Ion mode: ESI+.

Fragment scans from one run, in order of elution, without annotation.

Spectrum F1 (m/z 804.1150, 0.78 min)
183.099 | 100; 184.099 | 8; 185.101 | 4; 295.017 | 5; 302.124 | 7; 341.041 | 10; 345.060 | 5; 354.033 | 5; 358.009 | 6; 366.920 | 6; 369.885 | 11; 434.886 | 5; 538.832 | 5; 546.876 | 7; 548.854 | 5; 583.977 | 6; 607.004 | 5; 636.385 | 6; 643.907 | 5; 644.006 | 15; 644.990 | 5; 645.383 | 5; 648.089 | 6; 662.004 | 5; 674.654 | 7; 682.398 | 5; 687.853 | 4; 727.265 | 5

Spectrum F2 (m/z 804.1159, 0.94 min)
165.091 | 6; 171.065 | 7; 179.069 | 8; 181.086 | 12; 183.100 | 100; 184.102 | 17; 278.998 | 6; 339.857 | 7; 383.111 | 13; 417.068 | 6; 418.132 | 8; 461.037 | 7; 464.028 | 7; 465.707 | 6; 475.899 | 6; 490.047 | 8; 495.477 | 6; 535.422 | 6; 600.632 | 6; 607.073 | 9; 608.513 | 6; 644.006 | 28; 645.014 | 8; 646.901 | 6; 655.979 | 6; 693.983 | 7; 743.980 | 9; 800.851 | 7

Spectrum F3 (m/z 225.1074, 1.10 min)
99.040 | 8; 113.979 | 6; 155.069 | 6; 159.033 | 6; 183.062 | 8; 184.961 | 5; 190.037 | 8; 191.109 | 4; 198.955 | 9; 201.024 | 8; 209.155 | 9; 214.968 | 7; 219.031 | 8; 225.108 | 100

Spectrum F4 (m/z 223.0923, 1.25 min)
125.058 | 40; 178.141 | 43; 196.096 | 57; 210.032 | 34; 210.059 | 55; 211.035 | 58; 216.916 | 32; 219.056 | 100

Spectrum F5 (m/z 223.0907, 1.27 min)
133.020 | 100; 168.995 | 74; 171.027 | 41; 174.027 | 46; 188.121 | 67; 205.083 | 41; 207.135 | 74; 207.202 | 62; 216.962 | 59

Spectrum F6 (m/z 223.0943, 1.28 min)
91.064 | 7; 102.972 | 6; 128.987 | 10; 132.033 | 9; 141.948 | 6; 143.053 | 8; 161.134 | 4; 161.976 | 6; 176.936 | 5; 196.974 | 9; 206.089 | 6; 214.102 | 8; 221.074 | 5; 223.095 | 100

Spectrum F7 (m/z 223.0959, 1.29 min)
89.057 | 40; 118.027 | 45; 151.043 | 100; 161.052 | 49; 178.995 | 96; 183.062 | 34; 195.123 | 43; 207.096 | 57

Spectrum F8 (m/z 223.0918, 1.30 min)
89.064 | 6; 170.975 | 8; 181.805 | 10; 183.016 | 5; 184.978 | 11; 205.087 | 5; 219.020 | 8; 223.092 | 100

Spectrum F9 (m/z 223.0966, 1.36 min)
121.064 | 9; 146.023 | 11; 148.896 | 7; 193.838 | 5; 223.094 | 100

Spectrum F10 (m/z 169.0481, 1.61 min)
81.035 | 5; 85.031 | 5; 93.035 | 11; 95.088 | 7; 108.079 | 7; 109.031 | 22; 109.078 | 10; 111.009 | 8; 125.935 | 4; 125.986 | 5; 126.028 | 5; 127.036 | 5; 141.055 | 48; 147.031 | 5; 169.049 | 100

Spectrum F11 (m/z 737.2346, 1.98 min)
171.018 | 6; 185.081 | 31; 203.024 | 17; 216.983 | 8; 219.006 | 7; 220.027 | 7; 261.034 | 8; 268.070 | 7; 268.114 | 8; 291.030 | 7; 334.052 | 7; 337.173 | 7; 340.091 | 7; 351.060 | 7; 373.008 | 14; 408.119 | 9; 498.147 | 100; 499.153 | 11; 499.572 | 8; 500.165 | 10; 503.179 | 7; 517.133 | 7; 518.101 | 7; 536.094 | 7; 547.017 | 7; 571.042 | 7; 618.104 | 7; 672.181 | 13

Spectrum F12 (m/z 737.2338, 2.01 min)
125.059 | 6; 185.079 | 47; 225.141 | 7; 259.198 | 9; 283.044 | 7; 298.042 | 9; 340.099 | 7; 351.083 | 8; 406.111 | 8; 406.160 | 9; 407.056 | 7; 411.064 | 7; 445.060 | 6; 453.143 | 7; 455.132 | 8; 498.145 | 100; 499.152 | 27; 499.664 | 7; 501.167 | 12; 502.167 | 10; 504.579 | 7; 505.119 | 7; 517.127 | 36; 518.132 | 9; 589.171 | 7; 596.610 | 8; 712.105 | 7; 717.337 | 6

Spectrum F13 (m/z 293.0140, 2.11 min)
101.061 | 7; 153.048 | 9; 156.010 | 6; 163.044 | 7; 175.153 | 11; 207.061 | 9; 219.018 | 10; 226.153 | 9; 232.964 | 6; 240.126 | 8; 249.084 | 6; 259.173 | 10; 291.003 | 8; 291.162 | 10; 293.011 | 100

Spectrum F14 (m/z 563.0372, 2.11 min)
137.059 | 7; 166.088 | 6; 194.989 | 7; 225.042 | 7; 255.121 | 6; 293.014 | 100; 293.131 | 6; 294.022 | 16; 295.005 | 6; 295.074 | 6; 295.194 | 7; 303.077 | 14; 334.054 | 10; 337.153 | 6; 345.955 | 6; 348.095 | 6; 389.662 | 8; 395.163 | 6; 405.164 | 6; 456.999 | 9; 474.122 | 6; 479.568 | 6; 482.183 | 6; 503.215 | 7; 508.030 | 9; 546.109 | 6; 561.160 | 9; 561.199 | 9

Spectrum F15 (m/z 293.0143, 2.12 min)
101.060 | 6; 152.979 | 5; 155.973 | 5; 167.012 | 7; 167.068 | 7; 177.983 | 7; 181.038 | 6; 182.097 | 8; 195.095 | 10; 205.097 | 5; 208.921 | 6; 215.013 | 6; 220.025 | 7; 222.074 | 11; 224.987 | 8; 228.967 | 7; 233.053 | 6; 238.002 | 5; 251.126 | 5; 251.975 | 6; 252.962 | 6; 254.024 | 8; 259.996 | 7; 276.177 | 7; 283.302 | 6; 291.125 | 6; 291.191 | 7; 293.016 | 100

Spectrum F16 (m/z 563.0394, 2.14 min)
85.035 | 5; 292.972 | 5; 293.015 | 100; 294.015 | 15; 295.010 | 13; 311.026 | 5; 345.008 | 6

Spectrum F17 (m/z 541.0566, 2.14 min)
116.985 | 5; 148.041 | 4; 156.012 | 32; 252.132 | 5; 271.031 | 100; 272.035 | 11; 273.032 | 5; 274.040 | 5; 281.140 | 5; 283.152 | 9; 297.112 | 4; 406.179 | 5

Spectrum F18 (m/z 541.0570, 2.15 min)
156.012 | 42; 194.056 | 5; 203.051 | 4; 267.168 | 5; 271.033 | 100; 272.034 | 32; 273.034 | 15; 281.141 | 6; 322.178 | 4; 348.091 | 5; 362.207 | 4

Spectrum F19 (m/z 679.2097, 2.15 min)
244.847 | 8; 259.047 | 5; 271.030 | 12; 283.112 | 7; 293.014 | 5; 293.123 | 6; 301.008 | 5; 323.149 | 5; 323.979 | 5; 392.944 | 7; 409.113 | 6; 409.183 | 100; 410.185 | 11; 457.126 | 9; 459.993 | 7; 460.553 | 5; 473.244 | 5; 492.569 | 6; 505.093 | 9; 540.531 | 6; 541.195 | 6; 542.200 | 13; 544.926 | 5; 560.487 | 7; 561.283 | 5; 576.554 | 6; 602.686 | 8; 637.475 | 8

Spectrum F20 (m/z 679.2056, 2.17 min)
203.048 | 6; 271.034 | 16; 316.083 | 4; 348.126 | 5; 349.085 | 5; 401.239 | 5; 403.089 | 4; 407.689 | 4; 409.185 | 100; 410.105 | 6; 410.189 | 31; 411.183 | 4; 514.014 | 5; 541.190 | 5; 547.107 | 4; 567.166 | 4; 578.711 | 4; 592.678 | 6; 632.842 | 6; 669.309 | 5

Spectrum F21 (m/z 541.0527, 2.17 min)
156.011 | 44; 157.013 | 8; 269.133 | 5; 271.032 | 100; 272.040 | 13; 273.031 | 9; 409.184 | 5; 426.146 | 5

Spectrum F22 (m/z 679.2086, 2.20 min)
156.014 | 7; 194.053 | 5; 291.967 | 5; 308.086 | 5; 372.034 | 4; 409.185 | 100; 410.185 | 15; 410.292 | 5; 411.191 | 10; 542.204 | 5

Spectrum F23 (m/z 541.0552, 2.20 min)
124.085 | 5; 156.011 | 20; 159.009 | 5; 255.991 | 5; 270.113 | 4; 271.033 | 100; 272.036 | 13; 273.028 | 19; 274.167 | 4; 330.025 | 5; 348.088 | 4; 358.107 | 4; 363.016 | 6; 407.129 | 7; 419.067 | 4; 469.515 | 4

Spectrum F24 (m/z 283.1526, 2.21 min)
81.070 | 8; 85.065 | 5; 93.057 | 4; 116.071 | 4; 150.056 | 5; 158.927 | 5; 160.994 | 4; 169.103 | 5; 172.964 | 4; 189.013 | 5; 211.021 | 4; 213.077 | 5; 228.168 | 4; 229.096 | 5; 232.940 | 5; 238.093 | 6; 240.159 | 5; 240.950 | 6; 248.093 | 4; 265.098 | 6; 265.146 | 10; 271.079 | 5; 281.134 | 6; 281.169 | 7; 283.151 | 100

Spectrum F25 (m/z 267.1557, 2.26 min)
95.062 | 6; 121.057 | 8; 135.005 | 5; 147.115 | 6; 170.019 | 5; 179.094 | 6; 182.983 | 5; 192.046 | 6; 205.038 | 6; 221.116 | 5; 227.984 | 6; 230.022 | 6; 242.955 | 7; 263.076 | 4; 265.215 | 4; 267.153 | 100

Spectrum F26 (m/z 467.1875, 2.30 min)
119.084 | 6; 173.017 | 8; 177.121 | 7; 182.111 | 5; 184.076 | 10; 191.957 | 5; 213.111 | 16; 215.058 | 8; 219.101 | 10; 225.080 | 11; 227.097 | 12; 235.050 | 7; 239.061 | 8; 259.994 | 7; 263.102 | 6; 272.955 | 6; 277.176 | 8; 307.162 | 6; 330.086 | 11; 334.995 | 9; 343.107 | 7; 407.157 | 7; 407.908 | 6; 410.229 | 6; 430.171 | 8; 437.015 | 7; 453.951 | 7; 467.187 | 100

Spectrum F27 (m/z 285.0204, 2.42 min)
86.059 | 7; 89.059 | 11; 92.050 | 11; 96.051 | 12; 97.043 | 8; 108.041 | 7; 156.011 | 100; 157.009 | 7; 172.059 | 10; 177.007 | 6; 183.103 | 11; 189.035 | 13; 205.075 | 8; 215.062 | 9; 219.175 | 11; 225.111 | 9; 227.107 | 6; 235.066 | 8; 242.926 | 9; 249.117 | 13; 270.005 | 9; 283.092 | 6; 283.151 | 85; 285.024 | 54

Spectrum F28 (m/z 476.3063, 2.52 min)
89.060 | 45; 133.088 | 37; 134.067 | 13; 177.108 | 15; 184.166 | 9; 221.138 | 18; 225.109 | 11; 260.104 | 11; 261.158 | 11; 265.176 | 13; 277.103 | 13; 289.103 | 14; 310.089 | 12; 317.098 | 15; 318.045 | 16; 330.143 | 16; 338.069 | 10; 379.002 | 20; 397.673 | 12; 407.242 | 10; 420.057 | 14; 423.136 | 11; 434.968 | 11; 459.285 | 100; 460.283 | 23; 461.297 | 16; 465.101 | 13; 476.311 | 66

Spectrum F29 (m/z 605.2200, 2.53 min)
149.052 | 8; 248.037 | 8; 257.069 | 8; 308.150 | 6; 335.079 | 6; 340.135 | 7; 347.008 | 6; 357.048 | 6; 363.167 | 8; 392.113 | 8; 398.216 | 11; 423.071 | 7; 430.123 | 7; 446.224 | 9; 482.169 | 9; 487.333 | 9; 516.104 | 8; 537.514 | 6; 552.300 | 8; 559.130 | 7; 560.268 | 6; 563.200 | 7; 574.192 | 8; 580.980 | 7; 603.189 | 6; 603.221 | 7; 603.271 | 7; 605.225 | 100

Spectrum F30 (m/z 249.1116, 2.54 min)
85.028 | 9; 113.062 | 5; 129.063 | 6; 141.072 | 5; 142.081 | 8; 146.065 | 4; 159.057 | 8; 159.085 | 10; 162.098 | 6; 163.024 | 6; 169.069 | 6; 186.100 | 9; 187.078 | 5; 191.117 | 5; 192.078 | 6; 199.073 | 5; 199.093 | 4; 200.076 | 5; 202.991 | 4; 203.100 | 4; 204.084 | 8; 207.079 | 8; 219.109 | 8; 230.074 | 5; 231.101 | 15; 233.053 | 8; 233.150 | 5; 249.115 | 100

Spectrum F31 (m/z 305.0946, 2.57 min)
127.039 | 11; 127.104 | 7; 152.084 | 7; 161.009 | 11; 162.042 | 10; 163.027 | 7; 167.068 | 20; 181.048 | 8; 182.055 | 14; 186.031 | 7; 193.086 | 8; 207.022 | 9; 211.119 | 7; 219.099 | 8; 219.962 | 7; 227.081 | 8; 232.067 | 11; 237.034 | 9; 246.067 | 8; 246.103 | 7; 261.037 | 8; 268.208 | 7; 281.085 | 16; 292.070 | 14; 296.096 | 15; 301.072 | 12; 303.143 | 12; 305.096 | 100

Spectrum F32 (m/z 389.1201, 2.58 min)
159.997 | 5; 161.062 | 6; 167.974 | 5; 171.003 | 5; 192.043 | 18; 195.114 | 5; 199.031 | 8; 209.152 | 5; 219.106 | 5; 223.067 | 6; 243.072 | 8; 245.187 | 6; 247.029 | 7; 256.952 | 6; 284.070 | 10; 302.966 | 6; 318.050 | 10; 320.103 | 5; 320.978 | 6; 329.127 | 5; 331.078 | 5; 336.654 | 7; 343.083 | 6; 345.056 | 9; 353.064 | 6; 368.886 | 6; 387.242 | 9; 389.120 | 100

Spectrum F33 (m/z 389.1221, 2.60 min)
146.062 | 5; 147.044 | 5; 152.112 | 5; 189.087 | 5; 191.104 | 5; 192.038 | 33; 211.048 | 8; 213.076 | 6; 215.962 | 6; 227.013 | 5; 245.076 | 5; 247.040 | 8; 251.163 | 7; 255.128 | 5; 260.043 | 6; 267.153 | 5; 291.069 | 5; 295.155 | 6; 304.093 | 5; 333.085 | 6; 353.027 | 10; 359.176 | 6; 361.138 | 5; 369.091 | 5; 378.118 | 5; 387.110 | 6; 387.228 | 10; 389.121 | 100

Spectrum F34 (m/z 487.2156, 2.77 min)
86.095 | 5; 177.056 | 5; 219.024 | 4; 241.111 | 4; 242.150 | 5; 243.088 | 6; 247.080 | 6; 257.137 | 5; 273.119 | 5; 291.042 | 6; 299.096 | 5; 315.077 | 7; 332.145 | 5; 335.094 | 13; 341.053 | 5; 365.041 | 8; 381.032 | 7; 391.068 | 6; 406.235 | 5; 412.005 | 6; 417.050 | 7; 421.223 | 6; 425.172 | 5; 442.025 | 6; 459.087 | 5; 465.155 | 6; 468.112 | 8; 487.212 | 100

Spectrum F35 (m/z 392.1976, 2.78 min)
105.070 | 7; 129.024 | 9; 160.051 | 10; 163.076 | 13; 165.131 | 6; 172.061 | 6; 183.064 | 6; 186.070 | 6; 186.122 | 6; 187.074 | 8; 187.103 | 8; 189.092 | 11; 214.058 | 7; 218.005 | 7; 226.094 | 8; 230.926 | 8; 252.998 | 8; 260.150 | 100; 261.151 | 6; 292.022 | 10; 296.082 | 6; 341.108 | 7; 347.115 | 8; 348.180 | 11; 351.653 | 8; 353.955 | 9; 358.168 | 9; 392.194 | 29

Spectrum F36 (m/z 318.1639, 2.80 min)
110.060 | 5; 115.059 | 5; 160.060 | 6; 161.055 | 6; 163.128 | 8; 167.039 | 5; 175.077 | 10; 187.113 | 9; 188.057 | 6; 193.021 | 5; 194.056 | 6; 196.079 | 6; 225.160 | 9; 234.067 | 7; 240.071 | 9; 241.077 | 6; 244.125 | 6; 252.093 | 5; 258.238 | 6; 260.997 | 5; 261.111 | 5; 267.059 | 8; 278.123 | 7; 289.092 | 7; 299.091 | 6; 299.126 | 11; 315.680 | 9; 318.164 | 100

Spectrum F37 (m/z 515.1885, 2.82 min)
133.087 | 11; 165.128 | 8; 177.109 | 9; 180.069 | 7; 214.066 | 12; 221.029 | 8; 241.147 | 8; 267.148 | 15; 268.155 | 8; 269.041 | 13; 271.088 | 7; 288.088 | 7; 291.156 | 8; 297.113 | 8; 304.090 | 12; 319.002 | 7; 319.150 | 7; 320.139 | 7; 323.101 | 7; 329.122 | 11; 366.138 | 9; 378.120 | 13; 380.921 | 9; 382.262 | 8; 471.017 | 9; 471.131 | 9; 513.253 | 20; 515.191 | 100

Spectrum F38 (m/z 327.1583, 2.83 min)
85.027 | 19; 86.101 | 16; 122.042 | 12; 131.043 | 19; 133.063 | 38; 137.059 | 100; 138.062 | 16; 147.082 | 16; 154.941 | 10; 163.075 | 30; 195.101 | 12; 201.088 | 11; 202.073 | 11; 203.105 | 11; 215.144 | 10; 216.047 | 10; 217.959 | 11; 224.028 | 9; 247.137 | 12; 252.082 | 12; 267.117 | 9; 273.182 | 9; 282.091 | 18; 283.096 | 9; 295.131 | 61; 296.134 | 12; 325.189 | 54; 327.162 | 79

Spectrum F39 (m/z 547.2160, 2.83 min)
133.077 | 4; 147.081 | 4; 166.073 | 4; 178.041 | 4; 189.096 | 3; 191.105 | 4; 210.081 | 9; 223.132 | 5; 227.129 | 7; 234.108 | 4; 247.037 | 5; 257.060 | 4; 263.081 | 3; 268.162 | 4; 321.070 | 5; 325.136 | 6; 371.196 | 5; 376.030 | 4; 376.117 | 5; 382.950 | 5; 398.655 | 4; 427.199 | 4; 445.158 | 4; 529.165 | 7; 544.207 | 7; 545.188 | 8; 545.230 | 10; 547.218 | 100

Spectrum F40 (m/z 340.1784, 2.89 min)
91.059 | 8; 102.970 | 10; 107.068 | 8; 121.067 | 8; 143.106 | 9; 151.080 | 8; 155.069 | 7; 166.945 | 7; 181.048 | 9; 195.018 | 8; 203.043 | 7; 209.116 | 7; 224.129 | 11; 234.065 | 10; 239.116 | 8; 253.123 | 9; 259.106 | 9; 261.151 | 7; 265.140 | 8; 269.083 | 8; 280.982 | 7; 291.117 | 10; 295.113 | 6; 300.064 | 9; 317.135 | 7; 327.086 | 18; 338.179 | 9; 340.177 | 100

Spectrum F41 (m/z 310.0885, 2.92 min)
97.030 | 26; 101.026 | 24; 136.990 | 33; 143.074 | 22; 145.071 | 22; 150.041 | 24; 163.032 | 22; 169.078 | 32; 183.080 | 27; 184.037 | 32; 212.079 | 36; 217.065 | 30; 218.870 | 24; 219.064 | 38; 232.022 | 26; 236.114 | 24; 247.025 | 44; 247.069 | 23; 261.075 | 29; 263.079 | 36; 277.036 | 25; 291.142 | 23; 293.070 | 40; 295.083 | 53; 297.121 | 26; 299.060 | 25; 308.157 | 60; 310.091 | 100

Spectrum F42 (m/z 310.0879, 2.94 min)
83.050 | 38; 84.049 | 29; 118.041 | 31; 145.019 | 27; 149.102 | 55; 152.071 | 30; 153.058 | 35; 161.057 | 29; 162.968 | 31; 167.072 | 94; 180.078 | 29; 181.125 | 35; 193.085 | 37; 205.011 | 49; 207.100 | 57; 208.972 | 31; 225.108 | 30; 231.021 | 29; 231.062 | 40; 239.038 | 31; 240.030 | 32; 245.035 | 48; 260.016 | 30; 294.076 | 38; 295.087 | 38; 297.080 | 31; 308.158 | 67; 310.090 | 100

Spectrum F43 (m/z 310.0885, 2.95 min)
95.047 | 31; 98.975 | 44; 113.063 | 34; 137.006 | 34; 154.989 | 43; 165.981 | 34; 170.042 | 31; 170.096 | 44; 181.083 | 41; 183.041 | 33; 185.095 | 40; 191.103 | 31; 195.118 | 31; 202.036 | 51; 223.047 | 31; 224.072 | 39; 244.094 | 31; 245.028 | 30; 246.051 | 54; 249.148 | 30; 253.973 | 31; 255.017 | 30; 260.026 | 51; 261.030 | 30; 263.157 | 30; 276.083 | 30; 297.063 | 43; 308.156 | 100

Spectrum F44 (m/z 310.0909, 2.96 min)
99.043 | 59; 109.069 | 43; 133.115 | 59; 138.091 | 39; 147.012 | 61; 147.081 | 64; 155.067 | 66; 161.070 | 55; 181.193 | 89; 209.114 | 100; 209.178 | 73; 215.081 | 43; 228.063 | 45; 247.069 | 39; 249.104 | 41; 249.140 | 68; 250.035 | 41; 260.005 | 59; 260.028 | 66; 263.081 | 66; 266.042 | 55; 276.055 | 45; 276.874 | 43; 290.100 | 45; 293.141 | 55; 296.054 | 52; 302.032 | 73; 308.159 | 57

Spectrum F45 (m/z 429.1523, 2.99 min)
117.071 | 5; 123.043 | 5; 137.063 | 4; 139.040 | 4; 145.054 | 4; 149.092 | 4; 152.079 | 6; 214.097 | 5; 225.024 | 9; 232.071 | 24; 233.071 | 8; 235.092 | 4; 235.888 | 6; 237.074 | 5; 276.127 | 4; 277.036 | 6; 281.791 | 4; 295.179 | 5; 300.147 | 6; 309.678 | 7; 321.065 | 5; 358.124 | 8; 387.023 | 5; 393.256 | 4; 401.007 | 6; 409.268 | 6; 414.255 | 5; 429.149 | 100

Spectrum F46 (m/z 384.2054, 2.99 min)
127.086 | 40; 153.067 | 45; 157.089 | 47; 170.081 | 43; 172.988 | 36; 177.047 | 43; 188.099 | 60; 194.163 | 34; 205.131 | 38; 208.044 | 47; 210.113 | 68; 227.173 | 47; 239.121 | 53; 248.138 | 49; 256.075 | 38; 273.047 | 49; 273.146 | 36; 290.090 | 43; 300.094 | 51; 310.171 | 49; 325.108 | 53; 327.221 | 64; 361.007 | 47; 361.172 | 40; 364.191 | 64; 381.695 | 100; 382.208 | 43; 382.322 | 42

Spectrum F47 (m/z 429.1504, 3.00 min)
117.989 | 8; 131.053 | 8; 145.102 | 8; 149.051 | 7; 151.071 | 9; 184.163 | 9; 189.053 | 10; 195.130 | 8; 197.084 | 8; 210.156 | 8; 213.101 | 10; 219.025 | 11; 219.066 | 7; 227.093 | 8; 232.072 | 58; 234.085 | 26; 248.048 | 8; 265.000 | 8; 279.018 | 8; 299.104 | 7; 315.156 | 7; 318.076 | 7; 351.994 | 13; 353.136 | 10; 383.124 | 10; 393.120 | 10; 427.269 | 13; 429.151 | 100

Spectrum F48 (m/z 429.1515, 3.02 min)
85.025 | 3; 128.916 | 4; 137.058 | 3; 143.105 | 3; 167.054 | 4; 169.046 | 4; 232.071 | 15; 234.086 | 17; 246.105 | 4; 249.158 | 3; 259.051 | 5; 278.170 | 3; 313.012 | 4; 319.100 | 4; 323.098 | 4; 339.088 | 4; 366.407 | 4; 371.071 | 3; 377.109 | 5; 379.111 | 6; 383.163 | 4; 385.140 | 3; 391.209 | 5; 396.210 | 3; 403.141 | 3; 414.225 | 3; 427.215 | 5; 429.155 | 100

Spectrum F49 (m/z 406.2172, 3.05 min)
109.027 | 5; 133.084 | 8; 166.092 | 8; 180.073 | 6; 185.058 | 6; 207.114 | 8; 210.115 | 4; 227.007 | 5; 239.097 | 5; 243.016 | 4; 260.990 | 6; 280.196 | 4; 281.041 | 6; 283.153 | 7; 303.091 | 5; 316.129 | 5; 322.069 | 4; 326.152 | 5; 357.138 | 5; 357.192 | 5; 366.991 | 6; 376.190 | 6; 381.199 | 6; 382.208 | 6; 382.661 | 7; 383.008 | 5; 403.709 | 6; 406.220 | 100

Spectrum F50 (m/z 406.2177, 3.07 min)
89.055 | 6; 107.050 | 5; 111.035 | 5; 119.007 | 6; 131.050 | 4; 144.080 | 5; 181.012 | 4; 185.118 | 6; 186.045 | 7; 188.104 | 5; 196.082 | 4; 207.035 | 5; 210.043 | 5; 220.890 | 4; 233.143 | 6; 252.147 | 5; 254.141 | 6; 265.047 | 5; 267.092 | 7; 277.204 | 4; 283.144 | 5; 347.907 | 6; 382.208 | 6; 386.110 | 5; 387.151 | 5; 403.721 | 7; 404.234 | 4; 406.216 | 100

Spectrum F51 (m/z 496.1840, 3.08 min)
79.046 | 12; 123.078 | 11; 134.063 | 14; 151.041 | 16; 158.996 | 12; 229.057 | 11; 258.079 | 11; 265.066 | 13; 267.018 | 12; 267.060 | 17; 268.091 | 11; 290.962 | 14; 295.069 | 12; 297.150 | 56; 298.150 | 22; 298.176 | 12; 316.142 | 11; 331.119 | 11; 353.107 | 21; 361.225 | 12; 369.148 | 11; 375.027 | 11; 405.017 | 12; 414.200 | 13; 456.956 | 11; 457.144 | 11; 494.260 | 12; 496.179 | 100
